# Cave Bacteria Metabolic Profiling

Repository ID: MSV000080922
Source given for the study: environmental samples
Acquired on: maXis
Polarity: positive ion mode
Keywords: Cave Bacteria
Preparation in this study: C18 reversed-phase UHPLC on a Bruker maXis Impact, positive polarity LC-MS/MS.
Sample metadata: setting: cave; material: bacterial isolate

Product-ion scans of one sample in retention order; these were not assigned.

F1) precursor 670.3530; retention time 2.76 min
idx	mass/charge	Intensity
1	126.058	5
2	195.117	6
3	199.112	9
4	216.103	4
5	227.108	32
6	228.138	5
7	234.113	6
8	296.165	4
9	324.161	23
10	340.193	10
11	409.250	8
12	437.247	11
13	454.237	5
14	551.291	5
15	552.283	4
16	569.302	5
17	573.297	11
18	670.354	100

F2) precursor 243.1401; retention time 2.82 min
idx	mass/charge	Intensity
1	71.957	4
2	84.047	100
3	84.083	15
4	85.049	6
5	86.099	58
6	87.002	4
7	91.056	5
8	95.066	4
9	110.073	6
10	120.086	7
11	129.107	11
12	130.052	5
13	132.105	33
14	133.107	5
15	143.067	4
16	154.055	4
17	168.085	4
18	197.132	26

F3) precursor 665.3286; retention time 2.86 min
idx	mass/charge	Intensity
1	136.079	20
2	187.076	6
3	201.128	7
4	203.107	100
5	204.110	9
6	207.117	13
7	217.123	11
8	229.124	71
9	230.126	11
10	244.134	12
11	300.161	57
12	301.165	10
13	314.176	17
14	366.174	7
15	435.232	18
16	463.226	7
17	634.345	6
18	662.338	10

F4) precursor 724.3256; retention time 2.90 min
idx	mass/charge	Intensity
1	120.082	16
2	157.100	13
3	167.084	18
4	185.095	36
5	217.086	33
6	235.112	12
7	244.132	13
8	253.122	27
9	288.123	24
10	314.154	18
11	332.165	14
12	428.220	36
13	437.209	100
14	438.212	23
15	508.247	16
16	601.269	10
17	619.279	12
18	724.324	16

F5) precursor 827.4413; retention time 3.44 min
idx	mass/charge	Intensity
1	120.083	6
2	126.058	3
3	195.116	4
4	217.136	5
5	245.126	8
6	342.186	14
7	355.166	3
8	358.218	5
9	427.276	8
10	455.271	19
11	456.276	4
12	472.297	6
13	486.277	9
14	555.337	7
15	583.332	35
16	584.334	11
17	730.385	3
18	827.442	100

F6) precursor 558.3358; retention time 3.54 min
idx	mass/charge	Intensity
1	126.057	4
2	167.120	2
3	171.152	8
4	195.116	6
5	199.147	5
6	229.158	2
7	263.144	100
8	264.146	15
9	360.198	91
10	361.200	22
11	362.202	3

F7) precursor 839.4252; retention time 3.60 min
idx	mass/charge	Intensity
1	155.082	24
2	183.150	18
3	230.115	42
4	245.131	15
5	252.135	14
6	284.126	51
7	337.224	59
8	338.229	14
9	365.219	80
10	366.222	19
11	369.213	16
12	397.211	29
13	496.278	15
14	514.288	16
15	594.327	100
16	595.326	47
17	609.342	26
18	643.333	33

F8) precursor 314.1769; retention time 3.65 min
idx	mass/charge	Intensity
1	103.055	4
2	116.070	3
3	120.081	30
4	121.082	3
5	127.086	12
6	137.072	3
7	155.081	19
8	156.082	3
9	158.097	4
10	183.149	3
11	195.110	4
12	217.133	100
13	218.135	11
14	229.154	4
15	245.127	34
16	246.128	4
17	284.138	3
18	302.149	7

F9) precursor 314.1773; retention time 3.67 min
idx	mass/charge	Intensity
1	91.056	5
2	103.056	5
3	116.071	4
4	120.081	40
5	127.086	11
6	128.089	4
7	132.080	4
8	155.082	25
9	158.100	6
10	173.092	4
11	217.133	100
12	218.135	15
13	228.104	3
14	233.092	4
15	245.127	51
16	246.131	8
17	274.153	3
18	302.148	14

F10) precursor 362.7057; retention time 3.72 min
idx	mass/charge	Intensity
1	116.071	85
2	117.075	6
3	120.081	21
4	127.087	22
5	138.128	7
6	155.082	76
7	156.085	7
8	172.112	7
9	183.150	32
10	217.134	100
11	218.137	12
12	240.170	10
13	245.130	61
14	246.134	11
15	252.134	14
16	284.142	5
17	302.150	13
18	337.224	17

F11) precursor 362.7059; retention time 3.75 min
idx	mass/charge	Intensity
1	116.071	70
2	120.081	16
3	127.087	24
4	138.127	4
5	155.083	67
6	156.084	5
7	183.150	37
8	184.156	5
9	195.114	5
10	217.135	100
11	218.137	12
12	229.134	5
13	240.170	13
14	245.129	57
15	246.133	8
16	252.135	13
17	302.150	13
18	337.221	10

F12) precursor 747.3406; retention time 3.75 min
idx	mass/charge	Intensity
1	129.103	8
2	130.087	3
3	147.113	13
4	217.134	4
5	226.156	15
6	229.155	6
7	232.064	6
8	244.167	100
9	245.169	15
10	260.060	4
11	326.208	3
12	329.115	6
13	357.112	29
14	358.115	7
15	360.192	3
16	488.289	4
17	504.184	3
18	747.341	88

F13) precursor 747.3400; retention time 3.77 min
idx	mass/charge	Intensity
1	129.103	7
2	130.087	3
3	147.113	12
4	217.134	3
5	226.156	14
6	229.156	5
7	232.064	7
8	244.167	100
9	245.130	3
10	245.169	12
11	260.059	3
12	326.208	2
13	329.117	6
14	357.112	34
15	358.115	8
16	488.286	4
17	504.180	3
18	747.340	97

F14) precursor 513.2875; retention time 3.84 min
idx	mass/charge	Intensity
1	120.081	28
2	126.056	8
3	167.118	10
4	171.150	26
5	195.113	16
6	199.145	8
7	209.092	8
8	217.134	27
9	245.116	100
10	246.119	13
11	342.181	38
12	343.184	9
13	358.212	10
14	427.271	16
15	455.265	34
16	456.268	10
17	472.290	16
18	486.270	8

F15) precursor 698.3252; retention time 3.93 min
idx	mass/charge	Intensity
1	183.149	25
2	189.088	23
3	211.144	15
4	212.102	18
5	215.137	10
6	217.082	54
7	217.134	12
8	218.087	11
9	227.102	13
10	229.119	11
11	229.155	100
12	230.158	19
13	245.126	16
14	288.118	17
15	365.178	13
16	457.264	14
17	462.231	10
18	554.764	14

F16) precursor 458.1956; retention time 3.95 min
idx	mass/charge	Intensity
1	86.097	5
2	110.072	12
3	116.071	10
4	120.082	6
5	129.103	8
6	154.048	11
7	171.150	15
8	183.148	17
9	184.153	5
10	197.130	5
11	202.053	10
12	217.135	5
13	223.154	6
14	226.121	6
15	229.155	100
16	230.156	12
17	245.131	6
18	263.137	6

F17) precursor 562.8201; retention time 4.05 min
idx	mass/charge	Intensity
1	120.081	47
2	171.149	90
3	195.113	34
4	199.108	81
5	199.144	41
6	217.134	53
7	227.103	84
8	229.117	33
9	245.128	73
10	326.171	29
11	342.181	100
12	344.180	97
13	358.213	31
14	427.270	46
15	455.265	97
16	456.266	34
17	472.290	53
18	555.327	30

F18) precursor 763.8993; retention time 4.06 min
idx	mass/charge	Intensity
1	147.077	18
2	155.082	5
3	183.149	8
4	217.133	13
5	227.104	9
6	229.154	9
7	230.114	5
8	235.144	5
9	244.129	100
10	245.131	15
11	263.139	6
12	326.207	21
13	337.223	12
14	360.192	5
15	365.218	15
16	385.208	5
17	609.339	5
18	656.322	15

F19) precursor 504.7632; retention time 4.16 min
idx	mass/charge	Intensity
1	116.072	9
2	119.047	6
3	120.081	9
4	136.077	100
5	137.079	13
6	155.081	5
7	183.149	6
8	217.135	16
9	229.154	10
10	235.143	34
11	236.147	7
12	245.130	5
13	250.134	11
14	337.227	6
15	359.206	11
16	373.695	5
17	405.211	6
18	502.265	21

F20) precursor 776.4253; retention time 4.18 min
idx	mass/charge	Intensity
1	169.133	8
2	197.129	18
3	230.114	20
4	245.114	100
5	246.117	9
6	296.197	15
7	331.161	14
8	342.180	13
9	355.160	7
10	395.266	6
11	427.270	7
12	455.265	11
13	583.322	31
14	584.327	10
15	626.350	8
16	707.408	10
17	725.417	16
18	726.415	7

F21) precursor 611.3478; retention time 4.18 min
idx	mass/charge	Intensity
1	120.081	13
2	148.063	8
3	169.134	18
4	195.114	7
5	197.129	29
6	209.093	8
7	217.134	9
8	227.103	8
9	245.114	100
10	246.116	14
11	296.197	26
12	342.181	24
13	343.183	7
14	395.266	11
15	427.270	7
16	455.264	15
17	492.317	6
18	583.323	19

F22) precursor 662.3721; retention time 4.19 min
idx	mass/charge	Intensity
1	120.081	9
2	148.060	7
3	197.127	11
4	199.109	13
5	217.134	9
6	227.102	8
7	245.114	100
8	246.118	13
9	296.197	8
10	298.176	21
11	342.182	16
12	397.244	22
13	455.266	10
14	472.290	7
15	496.311	19
16	583.324	16
17	584.325	7
18	593.364	6

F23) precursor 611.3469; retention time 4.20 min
idx	mass/charge	Intensity
1	120.080	11
2	169.134	23
3	181.097	6
4	195.112	7
5	197.129	36
6	217.134	6
7	245.114	100
8	246.117	12
9	296.196	26
10	342.179	19
11	343.184	6
12	355.160	7
13	395.263	12
14	427.268	7
15	455.263	14
16	472.290	7
17	583.322	15
18	584.322	6

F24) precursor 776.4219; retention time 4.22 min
idx	mass/charge	Intensity
1	169.133	15
2	183.149	23
3	211.143	18
4	217.131	16
5	229.153	17
6	230.113	15
7	244.130	16
8	245.112	100
9	246.115	16
10	263.137	14
11	296.197	20
12	326.206	29
13	331.159	14
14	342.177	14
15	455.263	15
16	530.290	17
17	583.320	25
18	774.385	19

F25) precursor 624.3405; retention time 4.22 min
idx	mass/charge	Intensity
1	167.081	5
2	169.134	14
3	183.149	6
4	197.129	18
5	212.103	11
6	229.154	38
7	244.127	5
8	245.115	5
9	281.148	10
10	296.196	10
11	309.143	8
12	395.190	6
13	415.972	5
14	455.987	5
15	477.987	5
16	540.004	12
17	558.016	5
18	622.029	100

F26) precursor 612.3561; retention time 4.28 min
idx	mass/charge	Intensity
1	120.081	20
2	171.150	72
3	195.113	15
4	197.128	19
5	199.108	43
6	199.144	100
7	217.135	22
8	227.104	58
9	229.119	27
10	245.124	36
11	342.182	34
12	344.181	53
13	358.211	20
14	427.271	15
15	455.266	40
16	472.291	17
17	583.323	50
18	584.328	16

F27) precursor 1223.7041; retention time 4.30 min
idx	mass/charge	Intensity
1	229.154	16
2	342.178	23
3	455.264	25
4	472.243	18
5	583.323	59
6	639.379	16
7	752.469	19
8	753.472	20
9	827.429	26
10	828.434	19
11	880.533	54
12	881.532	72
13	882.527	22
14	926.500	100
15	927.501	58
16	928.495	17
17	1221.695	17
18	1223.700	81

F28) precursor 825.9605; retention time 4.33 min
idx	mass/charge	Intensity
1	197.128	19
2	199.108	22
3	227.103	40
4	230.115	36
5	296.197	24
6	331.161	20
7	342.182	14
8	344.183	100
9	345.185	17
10	395.266	11
11	430.231	12
12	455.265	12
13	583.325	44
14	584.326	14
15	626.354	11
16	707.409	20
17	725.419	38
18	726.424	17

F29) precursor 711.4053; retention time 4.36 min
idx	mass/charge	Intensity
1	197.129	13
2	199.109	63
3	209.093	15
4	217.133	13
5	227.103	68
6	229.118	24
7	245.125	14
8	247.129	16
9	298.175	38
10	342.181	27
11	344.181	100
12	345.182	26
13	397.245	35
14	455.264	23
15	496.312	31
16	497.316	13
17	583.324	31
18	584.326	13

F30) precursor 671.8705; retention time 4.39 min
idx	mass/charge	Intensity
1	141.101	10
2	169.134	61
3	183.147	13
4	187.109	9
5	197.128	100
6	198.133	18
7	199.108	11
8	201.123	14
9	227.101	11
10	229.155	20
11	230.116	11
12	244.128	18
13	296.195	60
14	297.199	13
15	367.268	11
16	395.262	21
17	474.744	11
18	574.321	12

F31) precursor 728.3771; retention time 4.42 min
idx	mass/charge	Intensity
1	148.060	15
2	169.134	72
3	197.128	32
4	227.106	19
5	229.153	19
6	245.113	100
7	266.114	18
8	292.128	23
9	296.194	23
10	310.138	31
11	381.213	48
12	409.207	57
13	410.210	24
14	455.262	17
15	486.273	14
16	508.273	49
17	583.319	26
18	728.375	14

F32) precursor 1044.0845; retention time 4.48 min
idx	mass/charge	Intensity
1	148.060	5
2	245.113	100
3	246.115	19
4	308.196	6
5	342.180	12
6	355.160	8
7	373.171	6
8	455.264	8
9	456.270	5
10	472.291	5
11	583.321	33
12	584.325	9
13	638.351	5
14	682.388	5
15	827.428	34
16	828.432	18
17	829.434	7
18	1032.611	8

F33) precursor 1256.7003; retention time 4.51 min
idx	mass/charge	Intensity
1	245.114	100
2	246.115	12
3	340.161	12
4	355.162	15
5	373.171	13
6	453.247	16
7	455.264	14
8	583.323	69
9	584.327	23
10	635.350	17
11	636.342	11
12	653.361	43
13	654.362	24
14	827.429	84
15	828.434	44
16	829.433	16
17	960.547	11
18	1032.603	15

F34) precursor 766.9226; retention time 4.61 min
idx	mass/charge	Intensity
1	169.134	69
2	199.107	20
3	227.104	56
4	229.119	27
5	229.155	24
6	245.127	23
7	310.141	61
8	342.182	25
9	344.181	59
10	345.185	21
11	381.211	52
12	409.208	100
13	455.267	28
14	480.283	26
15	508.276	80
16	509.277	25
17	583.324	75
18	584.327	30

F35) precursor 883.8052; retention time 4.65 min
idx	mass/charge	Intensity
1	116.066	23
2	156.074	25
3	187.071	21
4	197.127	36
5	201.126	28
6	209.100	21
7	226.119	45
8	227.105	55
9	229.119	25
10	229.156	33
11	230.120	24
12	245.115	25
13	296.196	26
14	312.187	29
15	326.203	23
16	340.161	42
17	344.179	100
18	522.259	25

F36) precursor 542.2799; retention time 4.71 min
idx	mass/charge	Intensity
1	116.073	25
2	120.083	30
3	129.103	38
4	136.076	25
5	138.128	100
6	141.102	23
7	155.081	25
8	167.081	21
9	183.149	34
10	187.104	20
11	188.144	30
12	227.112	23
13	229.153	59
14	266.152	22
15	285.193	44
16	286.201	20
17	312.155	20
18	539.276	24

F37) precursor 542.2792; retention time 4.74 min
idx	mass/charge	Intensity
1	116.072	31
2	120.057	23
3	136.077	60
4	138.128	94
5	155.081	28
6	167.082	23
7	183.147	40
8	187.110	30
9	188.143	48
10	211.144	27
11	213.088	28
12	229.156	38
13	245.126	29
14	284.161	26
15	285.195	100
16	312.155	32
17	337.220	26
18	447.228	24

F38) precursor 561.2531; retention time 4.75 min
idx	mass/charge	Intensity
1	84.080	26
2	120.082	31
3	129.104	35
4	245.120	25
5	394.195	28
6	394.685	31
7	430.190	49
8	441.216	32
9	441.716	27
10	442.221	26
11	470.221	32
12	475.726	33
13	477.240	26
14	499.232	40
15	511.717	34
16	525.255	68
17	525.757	71
18	561.251	100

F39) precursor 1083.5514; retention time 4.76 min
idx	mass/charge	Intensity
1	252.134	13
2	266.146	10
3	269.168	9
4	312.158	16
5	326.205	11
6	337.223	9
7	365.218	15
8	387.185	10
9	399.204	13
10	590.307	9
11	609.330	15
12	677.366	10
13	719.340	10
14	839.427	14
15	1036.385	9
16	1055.558	18
17	1056.562	13
18	1083.550	100

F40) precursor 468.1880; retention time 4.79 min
idx	mass/charge	Intensity
1	95.013	23
2	102.094	18
3	110.070	18
4	116.070	27
5	161.045	16
6	172.094	21
7	186.071	18
8	229.072	19
9	231.123	31
10	233.189	17
11	235.117	14
12	240.038	13
13	257.068	27
14	269.065	16
15	325.130	100
16	326.131	40
17	353.116	16
18	468.184	51

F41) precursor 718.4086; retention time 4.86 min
idx	mass/charge	Intensity
1	110.088	16
2	120.081	37
3	121.098	15
4	201.123	20
5	213.123	23
6	214.092	15
7	229.152	49
8	230.114	22
9	245.126	19
10	303.109	15
11	303.171	18
12	326.207	100
13	327.212	38
14	341.175	17
15	342.179	29
16	365.213	25
17	439.264	15
18	561.745	19

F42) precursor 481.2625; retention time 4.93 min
idx	mass/charge	Intensity
1	85.088	10
2	87.044	9
3	91.053	9
4	98.996	10
5	110.070	12
6	146.058	9
7	155.049	9
8	172.101	14
9	188.070	23
10	210.221	12
11	227.158	11
12	228.142	9
13	244.165	10
14	266.127	12
15	268.221	9
16	270.195	9
17	300.119	9
18	481.262	100

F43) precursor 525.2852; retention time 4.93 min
idx	mass/charge	Intensity
1	91.055	11
2	116.070	16
3	129.101	17
4	161.090	15
5	211.121	12
6	211.148	11
7	218.090	10
8	226.126	12
9	241.029	10
10	258.116	10
11	267.099	11
12	278.186	14
13	306.113	10
14	368.111	13
15	383.142	10
16	385.477	11
17	405.714	12
18	525.286	100

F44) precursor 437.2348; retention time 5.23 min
idx	mass/charge	Intensity
1	110.070	20
2	129.102	19
3	130.090	8
4	166.106	11
5	172.098	17
6	204.102	8
7	214.928	10
8	226.121	8
9	233.191	8
10	254.111	10
11	256.197	8
12	277.898	8
13	322.125	13
14	332.115	9
15	347.186	10
16	385.169	8
17	419.234	9
18	437.232	100

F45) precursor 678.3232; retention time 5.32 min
idx	mass/charge	Intensity
1	116.071	18
2	183.149	100
3	184.151	19
4	187.182	12
5	211.146	67
6	212.148	28
7	229.159	15
8	244.128	16
9	258.051	37
10	325.130	95
11	326.134	24
12	326.210	19
13	327.209	15
14	353.121	68
15	354.124	24
16	430.522	14
17	450.177	44
18	560.847	12

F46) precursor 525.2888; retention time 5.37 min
idx	mass/charge	Intensity
1	116.070	8
2	122.076	8
3	128.110	8
4	130.085	8
5	137.139	9
6	165.060	9
7	197.132	7
8	199.134	9
9	211.156	7
10	226.156	7
11	263.125	7
12	269.088	7
13	316.845	9
14	326.919	9
15	385.246	7
16	428.746	8
17	447.960	8
18	525.288	100

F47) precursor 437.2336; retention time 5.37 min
idx	mass/charge	Intensity
1	100.991	15
2	110.070	26
3	147.059	15
4	154.953	12
5	171.004	12
6	172.095	12
7	181.134	18
8	186.120	15
9	187.062	16
10	197.133	12
11	201.048	12
12	221.050	13
13	233.188	16
14	326.158	14
15	347.990	13
16	395.217	14
17	435.684	16
18	437.235	100

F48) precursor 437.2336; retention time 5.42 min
idx	mass/charge	Intensity
1	100.021	10
2	116.070	15
3	133.066	10
4	172.095	16
5	210.112	11
6	213.093	10
7	226.013	11
8	235.112	10
9	248.079	12
10	265.125	10
11	281.042	11
12	314.203	12
13	319.163	12
14	339.990	11
15	352.122	16
16	360.817	11
17	398.075	12
18	437.236	100

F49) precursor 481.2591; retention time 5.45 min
idx	mass/charge	Intensity
1	85.086	6
2	110.073	9
3	153.029	7
4	166.086	7
5	172.097	8
6	187.977	8
7	229.162	9
8	234.117	7
9	279.154	7
10	295.192	8
11	299.672	7
12	307.959	7
13	313.147	8
14	325.225	7
15	360.100	7
16	375.227	8
17	463.248	6
18	481.259	100

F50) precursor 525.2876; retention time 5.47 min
idx	mass/charge	Intensity
1	95.915	8
2	110.068	11
3	119.047	7
4	129.101	8
5	129.162	8
6	136.074	9
7	167.009	7
8	172.097	10
9	177.024	7
10	231.004	8
11	239.049	7
12	239.082	7
13	254.098	8
14	267.132	8
15	285.783	9
16	357.119	7
17	507.702	7
18	525.287	100

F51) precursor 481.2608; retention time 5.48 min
idx	mass/charge	Intensity
1	128.114	11
2	129.105	8
3	132.084	8
4	186.112	9
5	189.042	8
6	235.152	8
7	245.082	10
8	295.195	12
9	300.112	11
10	312.062	10
11	317.029	9
12	356.863	8
13	368.122	9
14	372.985	8
15	373.220	8
16	383.411	9
17	391.160	8
18	481.260	100

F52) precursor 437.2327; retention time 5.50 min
idx	mass/charge	Intensity
1	84.084	11
2	86.097	12
3	96.080	11
4	133.068	11
5	172.101	13
6	186.114	16
7	196.091	12
8	227.117	11
9	245.170	14
10	253.094	17
11	255.107	14
12	259.139	11
13	335.027	11
14	348.176	11
15	351.162	12
16	369.201	11
17	373.151	11
18	437.235	100

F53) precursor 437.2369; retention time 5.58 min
idx	mass/charge	Intensity
1	84.081	9
2	123.051	13
3	143.906	9
4	147.057	10
5	172.094	12
6	178.979	9
7	205.077	9
8	233.197	12
9	250.103	11
10	276.161	9
11	277.176	11
12	284.059	10
13	298.675	11
14	331.207	11
15	351.190	10
16	367.147	11
17	435.224	9
18	437.237	100

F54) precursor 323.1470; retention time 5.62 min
idx	mass/charge	Intensity
1	107.933	9
2	110.071	14
3	115.058	11
4	130.096	8
5	163.102	10
6	173.098	9
7	179.051	9
8	207.023	10
9	221.094	8
10	237.077	10
11	243.055	9
12	251.124	22
13	259.126	9
14	278.025	14
15	290.021	13
16	290.088	10
17	308.033	9
18	323.147	100

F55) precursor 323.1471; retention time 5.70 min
idx	mass/charge	Intensity
1	97.030	10
2	105.075	10
3	108.057	11
4	111.084	9
5	182.013	10
6	184.907	10
7	195.093	12
8	201.030	10
9	236.169	9
10	240.264	11
11	251.125	60
12	253.111	9
13	259.174	11
14	266.863	11
15	290.023	29
16	303.113	10
17	308.031	12
18	323.146	100

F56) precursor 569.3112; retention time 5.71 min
idx	mass/charge	Intensity
1	110.070	12
2	129.099	11
3	195.107	10
4	209.157	12
5	211.159	11
6	231.101	10
7	238.146	10
8	248.089	12
9	308.016	11
10	371.012	10
11	375.166	12
12	397.239	10
13	415.097	10
14	455.315	11
15	498.922	10
16	556.191	14
17	556.759	10
18	569.314	100

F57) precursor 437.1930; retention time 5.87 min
idx	mass/charge	Intensity
1	74.925	10
2	130.085	19
3	201.165	11
4	209.056	12
5	211.146	15
6	212.090	18
7	213.087	11
8	226.121	12
9	241.005	10
10	247.089	12
11	249.110	27
12	251.091	15
13	258.090	13
14	266.843	11
15	300.964	10
16	303.116	11
17	319.781	12
18	437.194	100

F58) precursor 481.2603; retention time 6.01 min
idx	mass/charge	Intensity
1	88.049	7
2	120.082	5
3	133.071	8
4	134.047	6
5	148.076	6
6	172.096	20
7	191.047	6
8	199.042	5
9	216.060	6
10	227.101	5
11	254.100	19
12	256.318	6
13	284.106	6
14	385.099	6
15	430.716	7
16	435.241	6
17	479.226	7
18	481.263	100

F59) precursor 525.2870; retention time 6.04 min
idx	mass/charge	Intensity
1	110.077	12
2	110.985	9
3	123.093	10
4	172.122	11
5	195.124	11
6	217.078	9
7	233.149	10
8	293.209	10
9	294.178	10
10	337.988	10
11	340.918	9
12	376.692	10
13	383.672	11
14	393.827	10
15	414.162	13
16	426.703	10
17	466.250	11
18	525.287	100

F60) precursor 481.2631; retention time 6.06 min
idx	mass/charge	Intensity
1	87.046	6
2	123.075	6
3	149.096	7
4	172.094	15
5	173.082	7
6	173.101	6
7	225.118	6
8	227.060	8
9	239.901	7
10	249.108	13
11	252.962	6
12	254.100	17
13	275.165	7
14	285.085	6
15	379.920	7
16	389.178	6
17	477.872	6
18	481.261	100
